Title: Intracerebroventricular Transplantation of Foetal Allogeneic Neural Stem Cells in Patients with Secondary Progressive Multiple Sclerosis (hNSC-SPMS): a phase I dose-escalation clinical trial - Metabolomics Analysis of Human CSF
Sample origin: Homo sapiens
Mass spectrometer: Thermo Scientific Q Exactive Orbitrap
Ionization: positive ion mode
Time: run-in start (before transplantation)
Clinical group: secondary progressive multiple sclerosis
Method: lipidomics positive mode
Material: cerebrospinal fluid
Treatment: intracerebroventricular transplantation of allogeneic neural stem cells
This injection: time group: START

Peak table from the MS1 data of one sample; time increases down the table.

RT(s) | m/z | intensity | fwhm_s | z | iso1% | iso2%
181 | 672.2435 | 1.6e4 | 9 | - | - | -
182 | 199.9991 | 1.1e5 | 84 | - | - | -
182 | 142.0350 | 7.9e4 | 52 | - | - | -
182 | 258.9977 | 3.2e4 | 39 | - | - | -
182 | 198.9891 | 2.8e4 | 50 | - | - | -
182 | 222.0051 | 2.4e4 | 42 | - | - | -
182 | 202.1290 | 2.4e4 | 35 | - | - | -
182 | 305.1102 | 2.2e4 | 34 | - | - | -
182 | 186.0858 | 2.2e4 | 38 | - | - | -
182 | 261.0308 | 1.8e4 | 26 | - | - | -
182 | 230.1752 | 1.7e4 | 26 | - | - | -
182 | 360.0282 | 1.6e4 | 10 | - | - | -
183 | 326.0937 | 1.1e5 | 38 | 1 | 31 | 29
183 | 760.5848 | 1.0e5 | 7 | 1 | 46 | -
183 | 179.0766 | 8.8e4 | 51 | - | - | -
183 | 342.0714 | 6.2e4 | 38 | - | - | -
183 | 263.1342 | 6.0e4 | 61 | - | - | -
183 | 221.0870 | 5.2e4 | 68 | - | - | -
183 | 303.1140 | 4.1e4 | 33 | - | - | -
183 | 383.0476 | 4.1e4 | 36 | - | - | -
183 | 162.0666 | 3.1e4 | 43 | - | - | -
183 | 240.9866 | 2.6e4 | 36 | - | - | -
183 | 158.9725 | 2.5e4 | 60 | - | - | -
183 | 171.1129 | 2.5e4 | 46 | - | - | -
183 | 282.0137 | 2.5e4 | 31 | - | - | -
183 | 274.9752 | 1.7e4 | 9 | - | - | -
183 | 186.1490 | 1.5e4 | 14 | - | - | -
185 | 221.1235 | 2.6e5 | 71 | 1 | 13 | -
185 | 204.1138 | 1.5e5 | 46 | 1 | 20 | -
185 | 264.1722 | 9.2e4 | 51 | - | - | -
185 | 265.1682 | 8.3e4 | 48 | - | - | -
185 | 347.1215 | 7.5e4 | 38 | - | - | -
185 | 367.0703 | 6.2e4 | 53 | - | - | -
185 | 218.1066 | 6.1e4 | 65 | - | - | -
185 | 420.3322 | 4.6e4 | 42 | - | - | -
185 | 325.0233 | 4.5e4 | 57 | - | - | -
185 | 237.1375 | 4.4e4 | 55 | - | - | -
185 | 305.0750 | 3.7e4 | 36 | - | - | -
185 | 284.0466 | 3.5e4 | 40 | - | - | -
185 | 277.0083 | 3.0e4 | 39 | - | - | -
185 | 260.1536 | 2.9e4 | 52 | - | - | -
185 | 140.9858 | 2.7e4 | 64 | - | - | -
185 | 180.9785 | 2.7e4 | 47 | - | - | -
185 | 227.1061 | 2.1e4 | 43 | - | - | -
185 | 187.0565 | 2.0e4 | 27 | - | - | -
185 | 197.1286 | 1.6e4 | 25 | - | - | -
185 | 307.0124 | 1.6e4 | 17 | - | - | -
186 | 241.0858 | 8.5e4 | 92 | - | - | -
186 | 261.1550 | 4.1e4 | 47 | - | - | -
186 | 341.0015 | 2.0e4 | 33 | - | - | -
186 | 369.0674 | 1.9e4 | 22 | - | - | -
186 | 321.0534 | 1.9e4 | 25 | - | - | -
186 | 347.0962 | 1.8e4 | 23 | - | - | -
186 | 183.0480 | 1.8e4 | 21 | - | - | -
187 | 245.1411 | 8.6e4 | 63 | - | - | -
187 | 301.0450 | 7.0e4 | 36 | - | - | -
187 | 237.1011 | 5.5e4 | 57 | - | - | -
187 | 176.9832 | 4.0e4 | 51 | - | - | -
187 | 183.0118 | 2.6e4 | 47 | - | - | -
187 | 217.0750 | 2.0e4 | 29 | - | - | -
188 | 241.0360 | 5.2e4 | 63 | - | - | -
188 | 260.0808 | 2.4e4 | 52 | - | - | -
188 | 361.0776 | 2.1e4 | 31 | - | - | -
188 | 198.0801 | 1.6e4 | 12 | - | - | -
190 | 303.0526 | 3.2e4 | 38 | - | - | -
190 | 200.0959 | 2.4e4 | 47 | - | - | -
190 | 261.1486 | 1.7e4 | 14 | - | - | -
190 | 237.0647 | 1.6e4 | 22 | - | - | -
190 | 228.0828 | 1.6e4 | 20 | - | - | -
191 | 177.0436 | 2.0e5 | 46 | - | - | -
191 | 205.1106 | 2.0e5 | 46 | - | - | -
191 | 303.0777 | 1.2e5 | 39 | 1 | 29 | -
191 | 184.0570 | 4.3e4 | 42 | - | - | -
191 | 223.1212 | 3.9e4 | 66 | - | - | -
191 | 163.0635 | 3.6e4 | 38 | - | - | -
191 | 161.0408 | 3.3e4 | 42 | - | - | -
191 | 216.0909 | 2.9e4 | 60 | - | - | -
191 | 610.1846 | 2.4e4 | 36 | - | - | -
191 | 285.2425 | 2.2e4 | 73 | - | - | -
191 | 568.5668 | 1.9e4 | 5 | - | - | -
191 | 331.2844 | 1.6e4 | 13 | - | - | -
191 | 242.1237 | 1.6e4 | 36 | - | - | -
191 | 271.0499 | 1.5e4 | 8 | - | - | -
192 | 721.5069 | 2.6e5 | 8 | 1 | 48 | 12
192 | 260.1171 | 2.1e5 | 53 | 1 | 12 | -
192 | 219.0302 | 1.0e5 | 50 | - | - | -
192 | 750.5585 | 1.0e5 | 8 | 1 | 49 | -
192 | 345.0997 | 7.8e4 | 38 | 1 | 31 | -
192 | 263.1453 | 7.6e4 | 47 | - | - | -
192 | 199.0013 | 7.2e4 | 70 | - | - | -
192 | 201.0973 | 5.4e4 | 43 | - | - | -
192 | 680.4805 | 5.2e4 | 8 | - | - | -
192 | 177.0800 | 4.8e4 | 52 | - | - | -
192 | 322.9901 | 4.3e4 | 46 | - | - | -
192 | 158.0490 | 4.3e4 | 53 | - | - | -
192 | 221.0988 | 3.9e4 | 47 | - | - | -
192 | 764.5744 | 3.7e4 | 10 | - | - | -
192 | 218.0324 | 3.7e4 | 56 | - | - | -
192 | 319.0918 | 2.6e4 | 26 | - | - | -
192 | 175.9854 | 2.1e4 | 42 | - | - | -
192 | 279.1119 | 2.0e4 | 38 | - | - | -
192 | 744.2629 | 1.8e4 | 18 | - | - | -
192 | 372.3191 | 1.8e4 | 29 | - | - | -
192 | 156.1021 | 1.6e4 | 29 | - | - | -
194 | 203.0880 | 1.6e5 | 46 | - | - | -
194 | 361.1022 | 1.3e5 | 38 | 1 | 22 | 13
194 | 319.0554 | 8.5e4 | 39 | 1 | 21 | -
194 | 512.5042 | 7.4e4 | 8 | - | - | -
194 | 175.0643 | 7.3e4 | 46 | - | - | -
194 | 160.0456 | 4.8e4 | 59 | - | - | -
194 | 139.9880 | 3.1e4 | 64 | - | - | -
194 | 205.0671 | 2.9e4 | 47 | - | - | -
194 | 321.0802 | 2.7e4 | 35 | - | - | -
194 | 642.6033 | 2.3e4 | 5 | - | - | -
194 | 224.0979 | 2.3e4 | 31 | - | - | -
194 | 317.0224 | 2.1e4 | 30 | - | - | -
194 | 279.1844 | 1.6e4 | 9 | - | - | -
194 | 200.0233 | 1.6e4 | 31 | - | - | -
195 | 279.1481 | 1.2e5 | 51 | 1 | 15 | -
195 | 550.6289 | 1.1e5 | 9 | 1 | 35 | -
195 | 201.0630 | 4.8e4 | 44 | - | - | -
195 | 199.0757 | 2.3e4 | 51 | - | - | -
195 | 244.1145 | 2.2e4 | 33 | - | - | -
195 | 348.0988 | 2.1e4 | 34 | - | - | -
195 | 377.0798 | 1.8e4 | 13 | - | - | -
196 | 220.0946 | 6.4e4 | 42 | - | - | -
196 | 235.1219 | 4.9e4 | 53 | - | - | -
196 | 205.0858 | 4.3e4 | 66 | - | - | -
196 | 247.1140 | 4.1e4 | 40 | - | - | -
196 | 285.0665 | 3.1e4 | 39 | - | - | -
196 | 241.1229 | 2.5e4 | 48 | - | - | -
196 | 200.0344 | 2.4e4 | 46 | - | - | -
196 | 217.1113 | 2.3e4 | 43 | - | - | -
196 | 206.1137 | 1.8e4 | 31 | - | - | -
196 | 423.1779 | 1.7e4 | 10 | - | - | -
198 | 551.5035 | 3.6e4 | 9 | - | - | -
198 | 200.9967 | 3.2e4 | 61 | - | - | -
198 | 201.1084 | 2.1e4 | 43 | - | - | -
198 | 258.1381 | 1.7e4 | 12 | - | - | -
198 | 159.0078 | 1.5e4 | 16 | - | - | -
199 | 540.5355 | 8.8e4 | 8 | - | - | -
199 | 219.0655 | 4.1e4 | 46 | - | - | -
199 | 199.0392 | 3.1e4 | 51 | - | - | -
199 | 266.1449 | 1.9e4 | 33 | - | - | -
199 | 197.1287 | 1.6e4 | 7 | - | - | -
200 | 202.0678 | 1.5e4 | 12 | - | - | -
200 | 337.0579 | 1.5e4 | 7 | - | - | -
201 | 218.0702 | 1.0e5 | 60 | - | - | -
201 | 579.5349 | 8.1e4 | 7 | 1 | 40 | -
201 | 183.0616 | 5.8e4 | 53 | - | - | -
201 | 614.5722 | 5.6e4 | 7 | - | - | -
201 | 601.4868 | 3.9e4 | 26 | 1 | 43 | -
201 | 263.0916 | 2.5e4 | 46 | - | - | -
201 | 277.1689 | 2.1e4 | 30 | - | - | -
201 | 244.0608 | 2.0e4 | 26 | - | - | -
201 | 197.0790 | 1.8e4 | 18 | - | - | -
203 | 568.5668 | 5.3e4 | 7 | - | - | -
203 | 471.2144 | 3.9e4 | 69 | - | - | -
204 | 656.5827 | 4.8e4 | 8 | - | - | -
204 | 179.0478 | 1.9e4 | 36 | - | - | -
204 | 221.0446 | 1.8e4 | 34 | - | - | -
204 | 279.1231 | 1.7e4 | 16 | - | - | -
204 | 266.1719 | 1.6e4 | 9 | - | - | -
204 | 222.0926 | 1.5e4 | 13 | - | - | -
205 | 607.5660 | 6.0e4 | 7 | - | - | -
205 | 642.6032 | 4.7e4 | 7 | - | - | -
205 | 980.2785 | 4.5e4 | 10 | - | - | -
205 | 981.2790 | 4.5e4 | 8 | 1 | 84 | -
205 | 341.3053 | 3.8e4 | 30 | - | - | -
205 | 475.1643 | 3.3e4 | 46 | - | - | -
205 | 203.0627 | 3.0e4 | 44 | - | - | -
205 | 219.1270 | 2.2e4 | 44 | - | - | -
207 | 448.9786 | 7.3e4 | 61 | - | - | -
207 | 647.4588 | 7.2e4 | 7 | - | - | -
207 | 530.9819 | 6.7e4 | 63 | - | - | -
207 | 464.9527 | 5.6e4 | 57 | - | - | -
207 | 433.0047 | 5.0e4 | 64 | - | - | -
207 | 515.0079 | 4.8e4 | 72 | - | - | -
207 | 562.9295 | 3.3e4 | 39 | - | - | -
207 | 612.9848 | 3.2e4 | 48 | - | - | -
207 | 738.5912 | 3.0e4 | 22 | - | - | -
207 | 764.5737 | 2.9e4 | 8 | - | - | -
207 | 751.5622 | 2.6e4 | 13 | - | - | -
207 | 266.1197 | 2.1e4 | 23 | - | - | -
207 | 265.1434 | 1.9e4 | 109 | - | - | -
207 | 680.4804 | 1.9e4 | 5 | - | - | -
207 | 597.0111 | 1.9e4 | 20 | - | - | -
207 | 353.2666 | 1.7e4 | 38 | - | - | -
207 | 240.0757 | 1.4e4 | 13 | - | - | -
208 | 1054.2973 | 7.2e4 | 8 | 1 | 104 | 104
208 | 363.1567 | 4.7e4 | 57 | - | - | -
208 | 1095.3240 | 3.5e4 | 12 | 1 | 109 | -
208 | 665.5688 | 2.2e4 | 5 | - | - | -
209 | 1128.3156 | 8.5e4 | 7 | 1 | 109 | 105
209 | 1170.3436 | 3.9e4 | 12 | 1 | 112 | -
209 | 239.0757 | 3.1e4 | 31 | - | - | -
209 | 197.0288 | 1.8e4 | 18 | - | - | -
209 | 457.1535 | 1.7e4 | 33 | - | - | -
211 | 660.6141 | 1.1e5 | 16 | 1 | 50 | -
211 | 1202.3345 | 6.2e4 | 7 | 1 | 116 | -
211 | 1244.3626 | 3.8e4 | 10 | 1 | 92 | -
211 | 1243.3615 | 2.8e4 | 10 | - | - | -
211 | 279.2321 | 1.7e4 | 9 | - | - | -
212 | 727.6816 | 7.3e4 | 23 | - | - | -
212 | 1278.3536 | 6.2e4 | 8 | 1 | 59 | -
212 | 382.1707 | 4.2e4 | 61 | - | - | -
212 | 226.1802 | 3.9e4 | 109 | - | - | -
212 | 685.6360 | 2.8e4 | 20 | 1 | 71 | -
213 | 1276.3541 | 4.2e4 | 8 | 1 | 106 | -
213 | 657.6045 | 2.0e4 | 9 | - | - | -
215 | 423.2142 | 9.1e4 | 121 | 1 | 29 | -
215 | 1352.3725 | 3.8e4 | 5 | 1 | 61 | -
215 | 218.9434 | 2.8e4 | 85 | - | - | -
215 | 316.9204 | 2.4e4 | 51 | - | - | -
216 | 728.6841 | 4.1e4 | 21 | - | - | -
216 | 674.6296 | 3.0e4 | 21 | 1 | 68 | -
216 | 699.6502 | 2.2e4 | 16 | - | - | -
217 | 441.2249 | 1.8e5 | 98 | 1 | 29 | -
217 | 782.7229 | 5.5e4 | 7 | 1 | 48 | -
217 | 768.7073 | 4.9e4 | 7 | - | - | -
217 | 804.7105 | 4.2e4 | 17 | 1 | 71 | 46
217 | 809.6662 | 1.9e4 | 10 | - | - | -
217 | 381.2976 | 1.9e4 | 31 | - | - | -
218 | 489.2250 | 1.0e5 | 61 | 1 | 31 | -
218 | 796.7387 | 8.9e4 | 7 | 1 | 50 | -
218 | 457.1366 | 2.2e4 | 27 | - | - | -
218 | 614.4835 | 1.4e4 | 16 | - | - | -
218 | 300.0794 | 1.4e4 | 39 | - | - | -
218 | 351.0014 | 1.4e4 | 27 | - | - | -
220 | 769.6739 | 1.2e5 | 18 | 1 | 69 | 27
220 | 130.1592 | 1.1e5 | 103 | - | - | -
220 | 483.2720 | 7.4e4 | 70 | - | - | -
220 | 810.7542 | 6.2e4 | 7 | - | - | -
220 | 822.7546 | 3.8e4 | 9 | - | - | -
220 | 848.7694 | 3.2e4 | 5 | - | - | -
220 | 441.1896 | 2.0e4 | 39 | - | - | -
220 | 493.1008 | 1.7e4 | 48 | - | - | -
220 | 966.7520 | 1.7e4 | 5 | - | - | -
220 | 372.3191 | 1.5e4 | 29 | - | - | -
221 | 381.1672 | 1.7e5 | 73 | - | - | -
221 | 824.7697 | 1.1e5 | 7 | 1 | 48 | -
221 | 902.8163 | 5.3e4 | 9 | - | - | -
221 | 360.2078 | 4.7e4 | 104 | - | - | -
221 | 876.8007 | 3.7e4 | 7 | - | - | -
221 | 492.4049 | 3.0e4 | 89 | - | - | -
221 | 551.5034 | 1.8e4 | 10 | - | - | -
221 | 579.5348 | 1.7e4 | 34 | - | - | -
222 | 850.7848 | 3.5e4 | 7 | - | - | -
222 | 838.7857 | 3.0e4 | 10 | - | - | -
222 | 453.2249 | 2.2e4 | 56 | - | - | -
222 | 313.1436 | 2.1e4 | 128 | - | - | -
224 | 135.0805 | 1.1e5 | 91 | - | - | -
224 | 968.7698 | 4.7e4 | 8 | 1 | 86 | -
224 | 852.8006 | 4.6e4 | 7 | - | - | -
224 | 173.0962 | 4.1e4 | 91 | - | - | -
224 | 161.0960 | 2.9e4 | 98 | - | - | -
224 | 261.1485 | 2.1e4 | 79 | - | - | -
224 | 559.4940 | 2.1e4 | 55 | - | - | -
224 | 421.2499 | 1.6e4 | 42 | - | - | -
224 | 762.4569 | 1.6e4 | 65 | - | - | -
224 | 198.1853 | 1.5e4 | 65 | - | - | -
224 | 322.3187 | 1.3e4 | 29 | - | - | -
225 | 880.8320 | 2.9e4 | 9 | - | - | -
225 | 480.3228 | 2.7e4 | 90 | - | - | -
225 | 531.2723 | 2.5e4 | 64 | - | - | -
225 | 311.3138 | 2.1e4 | 69 | - | - | -
225 | 1117.9985 | 2.0e4 | 12 | - | - | -
225 | 528.3227 | 1.6e4 | 57 | - | - | -
225 | 794.4465 | 1.5e4 | 35 | - | - | -
225 | 607.5659 | 1.4e4 | 8 | - | - | -
226 | 437.2729 | 2.0e5 | 89 | 1 | 18 | -
226 | 285.2982 | 1.3e5 | 85 | - | - | -
226 | 937.8610 | 1.0e5 | 18 | 1 | 75 | -
226 | 448.2694 | 7.3e4 | 81 | - | - | -
226 | 972.8985 | 5.8e4 | 16 | 1 | 82 | 44
226 | 184.1890 | 5.8e4 | 91 | - | - | -
226 | 252.1674 | 4.5e4 | 87 | - | - | -
226 | 340.3485 | 3.7e4 | 94 | - | - | -
226 | 538.3167 | 2.5e4 | 78 | - | - | -
226 | 940.8647 | 1.6e4 | 10 | - | - | -
226 | 340.3577 | 1.5e4 | 39 | - | - | -
226 | 241.1732 | 1.3e4 | 17 | - | - | -
226 | 449.1485 | 1.2e4 | 7 | - | - | -
228 | 225.1962 | 5.0e4 | 115 | - | - | -
228 | 575.3200 | 2.2e4 | 74 | - | - | -
228 | 144.1019 | 1.2e4 | 40 | - | - | -
229 | 156.1577 | 2.8e4 | 85 | - | - | -
229 | 480.9267 | 2.3e4 | 43 | - | - | -
229 | 694.9874 | 2.0e4 | 50 | - | - | -
229 | 202.1801 | 1.7e4 | 33 | - | - | -
229 | 430.2437 | 1.5e4 | 20 | - | - | -
229 | 1081.9592 | 1.5e4 | 13 | 1 | 73 | -
229 | 556.4420 | 1.4e4 | 33 | - | - | -
229 | 329.1747 | 1.3e4 | 33 | - | - | -
229 | 439.1883 | 1.1e4 | 22 | - | - | -
229 | 323.1642 | 1.1e4 | 23 | - | - | -
229 | 546.4004 | 1.1e4 | 12 | - | - | -
230 | 251.1642 | 2.5e5 | 99 | - | - | -
230 | 299.1642 | 6.0e4 | 90 | - | - | -
230 | 939.8649 | 3.6e4 | 18 | - | - | -
230 | 1116.9954 | 2.2e4 | 13 | - | - | -
230 | 419.2068 | 1.9e4 | 69 | - | - | -
230 | 721.4135 | 1.6e4 | 42 | - | - | -
230 | 452.3947 | 1.5e4 | 21 | - | - | -
230 | 168.0373 | 1.5e4 | 42 | - | - | -
231 | 493.2586 | 2.7e4 | 79 | - | - | -
231 | 470.2540 | 1.2e4 | 8 | - | - | -
231 | 470.0904 | 1.1e4 | 27 | - | - | -
231 | 302.0581 | 1.0e4 | 10 | - | - | -
233 | 257.2668 | 1.7e5 | 86 | - | - | -
233 | 467.2624 | 1.1e5 | 91 | - | - | -
233 | 378.1996 | 8.1e4 | 87 | - | - | -
233 | 341.1748 | 7.6e4 | 90 | - | - | -
233 | 467.2434 | 2.5e4 | 74 | - | - | -
233 | 490.3164 | 2.4e4 | 79 | - | - | -
233 | 768.4107 | 1.7e4 | 30 | - | - | -
233 | 1131.0119 | 1.6e4 | 9 | 1 | 75 | -
233 | 1285.1841 | 1.4e4 | 16 | - | - | -
233 | 245.1859 | 1.1e4 | 22 | - | - | -
234 | 526.3166 | 1.9e5 | 89 | - | - | -
234 | 418.2225 | 1.4e5 | 87 | - | - | -
234 | 431.2430 | 9.8e4 | 83 | - | - | -
234 | 720.4100 | 3.2e4 | 82 | - | - | -
234 | 702.3996 | 3.1e4 | 81 | - | - | -
234 | 734.3896 | 2.0e4 | 70 | - | - | -
234 | 394.3459 | 1.7e4 | 74 | - | - | -
234 | 156.1384 | 1.4e4 | 63 | - | - | -
234 | 501.0867 | 1.3e4 | 20 | - | - | -
234 | 266.9989 | 1.0e4 | 9 | - | - | -
235 | 316.3212 | 2.8e4 | 53 | - | - | -
235 | 401.1960 | 1.8e4 | 56 | - | - | -
235 | 604.3269 | 1.2e4 | 17 | - | - | -
235 | 716.3787 | 1.1e4 | 10 | - | - | -
237 | 142.1227 | 1.4e4 | 31 | - | - | -
237 | 502.3743 | 1.2e4 | 14 | - | - | -
239 | 248.0348 | 3.0e4 | 81 | - | - | -
239 | 239.2249 | 1.2e4 | 9 | - | - | -
241 | 461.2898 | 1.2e5 | 96 | - | - | -
241 | 432.2467 | 2.3e4 | 77 | - | - | -
242 | 527.3199 | 6.3e4 | 87 | - | - | -
242 | 300.1675 | 1.5e4 | 29 | - | - | -
242 | 735.3933 | 1.4e4 | 16 | - | - | -
243 | 574.3166 | 5.5e4 | 82 | - | - | -
243 | 395.1821 | 1.2e4 | 21 | - | - | -
243 | 519.2361 | 1.1e4 | 8 | - | - | -
243 | 744.2604 | 1.0e4 | 18 | - | - | -
244 | 192.1099 | 5.6e4 | 94 | - | - | -
244 | 412.1884 | 4.2e4 | 53 | 1 | 22 | -
244 | 258.2703 | 1.5e4 | 40 | - | - | -
244 | 470.2537 | 1.2e4 | 9 | - | - | -
244 | 509.2908 | 1.1e4 | 9 | - | - | -
244 | 548.2254 | 1.0e4 | 12 | - | - | -
244 | 223.0964 | 9.7e3 | 8 | - | - | -
247 | 241.1733 | 1.3e4 | 14 | - | - | -
247 | 211.1936 | 1.3e4 | 12 | - | - | -
247 | 256.0460 | 1.1e4 | 21 | - | - | -
247 | 197.1285 | 1.0e4 | 13 | - | - | -
250 | 227.0833 | 2.3e4 | 68 | - | - | -
251 | 394.1797 | 3.8e4 | 85 | - | - | -
251 | 220.1696 | 1.4e4 | 57 | - | - | -
251 | 452.3947 | 1.3e4 | 10 | - | - | -
251 | 171.1380 | 1.1e4 | 25 | - | - | -
252 | 660.3530 | 5.5e4 | 81 | 1 | 41 | -
252 | 504.2080 | 2.4e4 | 76 | - | - | -
252 | 383.2217 | 2.2e4 | 72 | - | - | -
252 | 498.2486 | 1.3e4 | 36 | - | - | -
254 | 205.0038 | 4.6e4 | 83 | - | - | -
254 | 136.0838 | 1.4e4 | 38 | - | - | -
254 | 475.0920 | 1.2e4 | 33 | - | - | -
255 | 359.1856 | 1.6e4 | 43 | - | - | -
255 | 344.1041 | 1.6e4 | 21 | - | - | -
255 | 414.1855 | 1.4e4 | 33 | - | - | -
255 | 197.0539 | 1.2e4 | 10 | - | - | -
256 | 210.1205 | 2.0e5 | 91 | - | - | -
256 | 304.0786 | 1.9e4 | 27 | - | - | -
256 | 595.2025 | 1.8e4 | 39 | - | - | -
256 | 396.1751 | 1.5e4 | 40 | - | - | -
256 | 197.0789 | 1.5e4 | 21 | - | - | -
256 | 669.2215 | 1.4e4 | 17 | - | - | -
256 | 764.1779 | 1.3e4 | 14 | - | - | -
258 | 642.3426 | 5.9e4 | 89 | 1 | 44 | -
258 | 201.0720 | 3.0e4 | 53 | - | - | -
258 | 438.1416 | 2.1e4 | 61 | - | - | -
258 | 131.1625 | 1.3e4 | 36 | - | - | -
258 | 722.5071 | 1.1e4 | 13 | - | - | -
259 | 435.1421 | 1.5e5 | 57 | - | - | -
259 | 399.1655 | 1.9e4 | 49 | - | - | -
259 | 442.1784 | 1.8e4 | 48 | - | - | -
259 | 284.1858 | 1.5e4 | 70 | - | - | -
259 | 285.0665 | 1.4e4 | 20 | - | - | -
259 | 261.1301 | 1.3e4 | 16 | - | - | -
260 | 262.1500 | 1.5e5 | 52 | 1 | 18 | -
260 | 220.1030 | 7.2e4 | 57 | - | - | -
260 | 462.1610 | 6.0e4 | 56 | - | - | -
260 | 239.1008 | 3.1e4 | 48 | - | - | -
260 | 501.2332 | 3.0e4 | 46 | - | - | -
260 | 468.3897 | 2.1e4 | 102 | - | - | -
260 | 452.1232 | 1.5e4 | 38 | - | - | -
260 | 347.0961 | 1.3e4 | 27 | - | - | -
260 | 163.0635 | 1.2e4 | 18 | - | - | -
